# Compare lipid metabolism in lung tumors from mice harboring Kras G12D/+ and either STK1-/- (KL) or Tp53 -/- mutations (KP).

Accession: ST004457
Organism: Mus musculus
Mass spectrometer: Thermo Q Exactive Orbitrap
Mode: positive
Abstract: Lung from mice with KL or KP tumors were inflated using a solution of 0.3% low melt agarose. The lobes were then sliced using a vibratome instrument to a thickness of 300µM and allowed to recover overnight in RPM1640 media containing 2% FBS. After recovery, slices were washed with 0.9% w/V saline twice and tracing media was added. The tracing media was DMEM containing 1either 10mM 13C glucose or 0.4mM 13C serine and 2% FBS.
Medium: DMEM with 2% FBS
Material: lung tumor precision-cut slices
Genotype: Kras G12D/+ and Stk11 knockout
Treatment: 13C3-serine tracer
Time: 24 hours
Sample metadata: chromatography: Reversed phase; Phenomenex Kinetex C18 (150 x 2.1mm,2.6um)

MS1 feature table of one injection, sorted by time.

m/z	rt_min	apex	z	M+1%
1430.836	10.68	1.1e6	1	87
803.521	10.69	6.3e6	1	51
1604.026	10.69	4.3e6	1	94
1621.052	10.69	1.1e6	1	109
706.524	10.69	6.0e5	1	70
1396.985	10.69	5.7e5	1	75
821.532	10.70	3.3e6	1	44
1766.058	10.70	2.0e6	1	95
786.512	10.70	1.2e6	-	-
587.503	10.70	8.8e5	1	57
655.492	10.70	6.4e5	-	-
931.794	10.70	6.4e5	-	-
857.778	10.70	5.9e5	-	-
920.769	10.71	4.6e6	-	-
738.509	10.71	4.2e6	1	40
905.514	10.71	3.4e6	1	52
664.491	10.71	3.2e6	1	37
605.476	10.71	1.8e6	1	35
750.506	10.71	1.8e6	1	48
764.522	10.71	1.7e6	1	47
640.513	10.71	1.6e6	-	-
735.527	10.71	1.2e6	1	36
1556.026	10.71	1.2e6	1	101
708.540	10.71	1.1e6	-	-
776.543	10.71	7.9e5	1	46
682.525	10.71	7.4e5	1	39
786.564	10.71	5.9e5	-	-
802.596	10.72	3.9e6	-	-
779.521	10.72	2.4e6	-	-
1580.026	10.72	1.5e6	1	94
718.501	10.72	7.0e5	1	45
766.559	10.72	6.6e5	1	53
715.921	10.72	5.8e5	2	85
1742.058	10.73	2.0e6	1	111
690.529	10.73	1.8e6	1	47
1759.087	10.73	5.8e5	1	108
925.804	10.74	5.4e6	1	33
737.509	10.74	3.9e6	-	-
921.773	10.74	3.0e6	1	36
773.532	10.74	2.4e6	1	51
734.496	10.74	2.0e6	-	-
884.806	10.74	1.3e6	1	71
634.480	10.74	1.3e6	1	41
797.532	10.74	1.3e6	-	-
732.517	10.74	1.1e6	-	-
668.546	10.74	8.2e5	-	-
880.570	10.74	6.1e5	-	-
900.801	10.74	6.1e6	1	64
755.521	10.74	3.2e6	-	-
818.532	10.74	2.8e6	1	51
790.559	10.74	2.5e6	-	-
1718.058	10.74	2.5e6	1	101
881.514	10.74	2.4e6	1	49
803.599	10.74	1.9e6	1	31
758.569	10.74	1.8e6	1	49
555.292	10.74	1.2e6	-	-
843.537	10.74	1.2e6	1	49
1184.770	10.74	1.1e6	1	68
583.508	10.74	9.9e5	1	49
810.602	10.74	9.8e5	1	44
930.790	10.74	9.8e5	-	-
872.760	10.74	8.1e5	-	-
888.575	10.74	6.7e5	1	83
1735.087	10.74	6.3e5	1	112
569.218	10.74	6.0e5	-	-
1694.058	10.75	1.6e6	1	114
857.515	10.75	1.6e6	1	54
874.785	10.75	1.1e6	1	64
688.490	10.75	1.1e6	1	43
1711.086	10.75	7.7e5	1	51
1670.058	10.75	5.9e5	1	116
657.508	10.75	5.8e5	-	-
735.498	10.76	1.1e6	-	-
770.532	10.77	3.5e6	1	33
1654.042	10.77	1.6e6	1	99
665.431	10.77	1.0e6	-	-
1678.042	10.77	8.5e5	1	119
641.517	10.77	7.2e5	-	-
512.467	10.78	4.7e6	1	33
794.532	10.78	3.4e6	-	-
647.422	10.78	2.4e6	1	50
909.548	10.78	1.2e6	-	-
728.512	10.78	1.0e6	-	-
767.595	10.78	8.5e5	1	66
726.526	10.78	7.7e5	-	-
808.512	10.79	4.3e6	1	71
817.498	10.79	3.6e6	1	57
537.487	10.79	3.5e6	1	37
1590.026	10.79	3.3e6	1	99
740.520	10.79	1.3e6	1	44
1623.070	10.79	8.0e5	1	77
682.458	10.79	5.8e5	-	-
811.521	10.80	6.3e6	-	-
1583.047	10.80	2.8e6	1	54
1606.041	10.80	2.4e6	1	149
1630.041	10.80	2.4e6	1	99
926.574	10.80	2.0e6	1	50
850.596	10.80	1.8e6	1	61
1582.041	10.80	1.7e6	-	-
1564.008	10.80	1.7e6	1	79
777.506	10.80	1.4e6	1	37
828.563	10.80	9.8e5	-	-
569.539	10.80	9.3e5	-	-
845.590	10.80	8.3e5	-	-
1647.066	10.80	6.7e5	1	98
892.568	10.80	5.7e5	-	-
1566.025	10.81	4.0e6	1	91
1468.010	10.81	1.6e6	1	58
825.546	10.81	6.4e5	-	-
975.820	10.81	5.8e5	-	-
1559.053	10.81	4.2e6	1	87
711.495	10.81	9.1e5	1	49
910.552	10.81	6.5e5	-	-
808.585	10.82	2.0e6	1	52
792.516	10.82	1.6e6	1	52
729.505	10.82	1.6e6	-	-
1473.016	10.82	9.4e5	1	98
1558.030	10.82	8.1e5	-	-
868.569	10.82	6.4e5	-	-
1681.058	10.82	5.9e5	-	-
1535.053	10.83	4.1e6	1	92
1516.007	10.83	3.6e6	1	88
809.542	10.83	2.8e6	1	55
791.551	10.83	2.1e6	-	-
1449.015	10.83	1.6e6	1	85
1656.053	10.83	1.2e6	1	75
785.473	10.83	1.1e6	-	-
778.558	10.83	9.1e5	-	-
1649.083	10.83	8.6e5	1	73
687.542	10.83	8.1e5	1	42
1531.021	10.83	8.0e5	-	-
1539.026	10.83	7.8e5	-	-
706.538	10.83	6.7e5	-	-
1534.033	10.83	5.9e5	-	-
1632.056	10.84	3.5e6	1	81
866.590	10.84	2.7e6	1	61
793.498	10.84	2.3e6	-	-
1540.006	10.84	1.3e6	1	117
824.543	10.84	8.2e5	-	-
753.506	10.84	8.0e5	-	-
801.547	10.84	7.5e5	1	57
858.584	10.84	6.9e5	-	-
687.495	10.84	6.7e5	-	-
1555.021	10.84	6.0e5	-	-
738.564	10.84	6.0e5	-	-
730.508	10.85	1.1e6	1	28
1538.062	10.85	6.4e5	-	-
1545.079	10.85	6.4e5	1	83
579.516	10.86	6.6e5	-	-
806.532	10.87	2.9e6	1	55
785.543	10.87	3.8e6	1	45
826.596	10.87	3.6e6	1	58
761.543	10.87	2.6e6	1	44
510.488	10.87	2.2e6	1	32
538.482	10.87	1.5e6	1	47
862.625	10.87	1.4e6	1	54
794.503	10.87	1.1e6	-	-
1354.975	10.87	7.5e5	1	80
1515.026	10.87	7.3e5	-	-
848.579	10.88	3.1e6	1	50
768.517	10.88	2.2e6	1	45
1244.785	10.88	1.9e6	1	62
812.526	10.88	1.8e6	-	-
744.517	10.88	1.5e6	1	59
844.612	10.88	5.9e5	-	-
1243.752	10.89	6.4e5	-	-
763.522	10.90	4.2e6	-	-
1209.746	10.90	1.1e6	1	73
907.530	10.90	6.7e5	1	77
898.776	10.91	6.0e6	-	-
787.522	10.91	4.4e6	1	36
782.532	10.91	3.8e6	1	55
902.807	10.91	1.4e6	1	34
825.693	10.91	9.5e5	1	71
800.522	10.91	8.9e5	1	75
827.663	10.91	7.4e5	-	-
649.518	10.92	5.2e6	1	43
612.592	10.92	3.7e6	1	45
929.836	10.92	3.6e6	-	-
690.506	10.92	3.0e6	1	43
758.533	10.92	2.6e6	1	47
821.532	10.92	1.8e6	1	43
843.658	10.92	1.8e6	1	51
666.530	10.92	1.7e6	-	-
1249.738	10.92	1.6e6	1	59
862.761	10.92	6.5e5	-	-
901.725	10.92	6.1e5	-	-
752.543	10.93	3.3e6	-	-
760.512	10.93	3.1e6	1	69
1024.677	10.93	1.4e6	-	-
950.817	10.93	1.1e6	-	-
862.785	10.93	1.0e6	1	56
566.418	10.93	9.2e5	-	-
631.492	10.93	6.9e5	-	-
899.710	10.93	6.7e5	1	60
753.544	10.94	3.2e6	-	-
757.574	10.94	3.0e6	1	35
735.516	10.94	2.1e6	1	39
1545.044	10.94	1.7e6	1	76
899.779	10.94	1.5e6	-	-
1569.043	10.94	8.5e5	-	-
852.611	10.94	7.6e5	-	-
1592.042	10.94	6.6e5	1	70
879.578	10.94	4.0e6	1	25
634.480	10.94	3.6e6	1	38
731.521	10.94	2.4e6	1	31
858.754	10.94	1.7e6	1	70
667.533	10.94	6.9e5	-	-
819.514	10.95	3.1e6	1	39
713.511	10.95	3.0e6	1	71
512.503	10.95	1.1e6	1	40
615.498	10.95	8.4e5	-	-
868.606	10.95	7.5e5	-	-
714.618	10.95	5.9e5	1	47
749.532	10.96	2.2e6	1	45
1570.056	10.96	1.5e6	1	96
754.501	10.96	1.3e6	1	53
802.584	10.96	9.5e5	-	-
1499.030	10.96	7.4e5	-	-
911.563	10.96	7.2e5	-	-
811.532	10.97	2.5e6	-	-
828.558	10.97	2.4e6	1	38
705.553	10.97	1.5e6	1	49
928.590	10.97	1.2e6	1	51
1594.055	10.97	1.2e6	1	75
834.527	10.97	1.1e6	-	-
1547.055	10.97	9.8e5	-	-
1475.031	10.98	5.2e6	1	76
810.528	10.98	2.1e6	-	-
914.573	10.98	1.0e6	1	45
811.558	10.98	9.3e5	-	-
886.580	10.99	6.3e6	1	55
1451.031	10.99	3.9e6	1	82
1425.016	10.99	2.6e6	1	94
754.547	10.99	9.8e5	-	-
787.559	10.99	6.6e5	-	-
802.537	11.00	2.5e6	-	-
1548.058	11.00	7.6e5	1	52
737.554	11.00	5.9e5	-	-
891.535	11.01	1.3e6	1	59
716.462	11.01	9.4e5	-	-
613.519	11.01	2.9e6	1	59
890.574	11.01	2.0e6	1	46
873.547	11.01	1.4e6	1	54
1406.021	11.01	1.2e6	1	78
1523.053	11.01	1.1e6	1	68
1430.022	11.01	9.8e5	1	85
838.645	11.01	8.9e5	-	-
867.535	11.02	1.1e6	1	40
837.642	11.02	1.0e6	-	-
826.650	11.02	9.5e5	-	-
832.548	11.02	6.7e5	-	-
862.579	11.03	1.6e6	1	53
561.524	11.03	1.3e6	-	-
1592.063	11.03	8.8e5	1	112
784.549	11.03	8.5e5	-	-
1081.699	11.04	3.2e6	1	68
706.538	11.04	6.0e5	-	-
854.647	11.04	5.6e5	-	-
1568.063	11.05	1.6e6	1	60
637.519	11.05	1.5e6	-	-
1496.041	11.05	1.4e6	1	80
1463.054	11.05	1.3e6	1	93
808.547	11.05	9.8e5	-	-
686.511	11.05	8.0e5	-	-
613.482	11.05	6.0e5	-	-
745.498	11.06	6.0e6	1	39
748.548	11.06	4.7e6	1	47
696.475	11.06	2.0e6	1	63
825.647	11.06	1.9e6	-	-
1468.007	11.06	1.1e6	1	100
738.564	11.06	7.4e5	-	-
664.491	11.06	6.3e5	-	-
716.521	11.07	4.0e6	-	-
840.575	11.07	3.4e6	-	-
1560.059	11.07	2.9e6	1	98
826.559	11.07	1.1e6	1	57
1454.021	11.07	8.6e5	1	98
710.475	11.07	7.2e5	-	-
1584.055	11.07	6.8e5	-	-
1577.085	11.07	6.4e5	-	-
805.537	11.08	3.4e6	1	26
776.522	11.08	2.9e6	1	50
1065.704	11.08	2.1e6	1	66
775.548	11.08	1.7e6	1	48
536.277	11.08	1.6e6	1	46
649.401	11.08	1.4e6	1	52
636.459	11.08	1.2e6	-	-
555.440	11.08	8.1e5	-	-
638.522	11.08	7.7e5	-	-
969.773	11.08	5.7e5	-	-
793.549	11.08	4.4e6	1	52
823.548	11.08	1.9e6	1	46
802.559	11.08	1.5e6	1	77
554.287	11.08	1.0e6	-	-
778.502	11.08	9.3e5	1	57
979.851	11.08	6.2e5	-	-
655.492	11.08	5.7e5	-	-
589.519	11.09	5.8e6	1	43
776.580	11.09	4.3e6	1	57
772.548	11.09	4.0e6	1	43
841.578	11.09	1.9e6	-	-
803.541	11.09	1.3e6	-	-
1424.070	11.09	1.2e6	1	105
1015.725	11.09	6.2e5	-	-
736.547	11.09	6.0e5	1	68
641.514	11.09	5.9e5	-	-
1033.734	11.10	4.0e6	1	59
778.559	11.10	3.2e6	1	42
723.540	11.10	1.6e6	1	39
709.609	11.10	1.6e6	-	-
761.532	11.10	1.5e6	-	-
568.304	11.10	1.2e6	-	-
607.509	11.10	1.0e6	1	49
756.517	11.10	8.4e5	1	55
736.511	11.10	8.2e5	-	-
932.770	11.10	6.7e5	-	-
732.598	11.10	6.7e5	-	-
1032.727	11.10	6.1e5	-	-
1433.126	11.10	6.0e5	-	-
769.548	11.11	5.7e6	1	43
790.538	11.11	3.2e6	1	41
717.525	11.11	1.9e6	-	-
739.526	11.11	1.8e6	-	-
786.528	11.11	1.5e6	-	-
736.584	11.11	1.3e6	1	53
782.542	11.11	1.3e6	-	-
888.595	11.11	1.1e6	-	-
854.554	11.11	1.1e6	-	-
750.563	11.11	1.1e6	1	42
895.569	11.11	5.8e5	-	-
1024.678	11.12	2.9e6	1	75
1229.773	11.12	2.5e6	1	77
757.537	11.12	2.1e6	-	-
512.277	11.12	1.8e6	1	34
530.287	11.12	1.3e6	1	30
1382.022	11.12	1.0e6	1	81
783.571	11.12	8.2e5	-	-
1481.045	11.12	7.5e5	-	-
789.536	11.12	7.2e5	-	-
657.235	11.12	5.8e5	-	-
1427.033	11.13	4.1e6	-	-
1472.041	11.13	3.8e6	1	82
1586.074	11.13	1.9e6	1	91
583.508	11.13	1.4e6	1	42
1471.058	11.13	1.1e6	-	-
1489.070	11.13	8.7e5	-	-
1452.092	11.13	8.2e5	-	-
679.449	11.15	3.2e6	1	47
544.303	11.15	1.1e6	-	-
1620.093	11.15	1.0e6	1	98
659.512	11.15	7.6e5	-	-
526.292	11.15	7.1e5	-	-
698.557	11.15	6.2e5	-	-
1428.036	11.15	3.7e6	1	40
1450.085	11.15	1.8e6	1	79
692.546	11.15	1.4e6	1	48
722.512	11.15	1.3e6	-	-
1470.054	11.15	1.1e6	-	-
1520.039	11.16	2.3e6	1	92
792.553	11.16	1.4e6	-	-
713.510	11.16	1.2e6	-	-
828.575	11.16	1.1e6	1	52
1613.094	11.16	1.1e6	-	-
787.488	11.16	9.1e5	1	47
806.554	11.17	4.1e6	1	57
708.553	11.17	3.2e6	1	56
838.595	11.17	9.4e5	-	-
732.525	11.17	6.2e5	-	-
679.565	11.18	3.2e6	1	36
721.585	11.18	2.7e6	1	47
855.558	11.18	5.8e5	-	-
678.563	11.19	2.7e6	-	-
775.567	11.19	2.1e6	-	-
565.519	11.19	1.5e6	-	-
814.596	11.19	1.4e6	1	74
1511.055	11.19	1.3e6	1	67
763.558	11.19	1.0e6	1	49
781.558	11.19	6.8e5	-	-
538.519	11.19	6.8e5	-	-
631.493	11.19	6.2e5	-	-
677.559	11.20	3.7e6	-	-
897.621	11.20	1.2e6	1	60
746.533	11.20	1.0e6	1	44
1677.116	11.20	7.5e5	-	-
641.514	11.20	6.6e5	-	-
790.595	11.20	5.7e5	-	-
662.475	11.21	2.9e6	1	39
1660.090	11.21	2.4e6	1	113
784.584	11.21	2.0e6	1	67
1612.089	11.21	1.1e6	-	-
642.531	11.21	1.0e6	1	46
1430.035	11.21	7.9e5	-	-
920.600	11.21	5.8e5	-	-
830.553	11.22	1.8e6	1	61
591.498	11.22	1.4e6	-	-
933.546	11.22	1.2e6	1	60
795.565	11.22	1.1e6	-	-
566.523	11.22	9.1e5	-	-
738.563	11.22	9.0e5	1	48
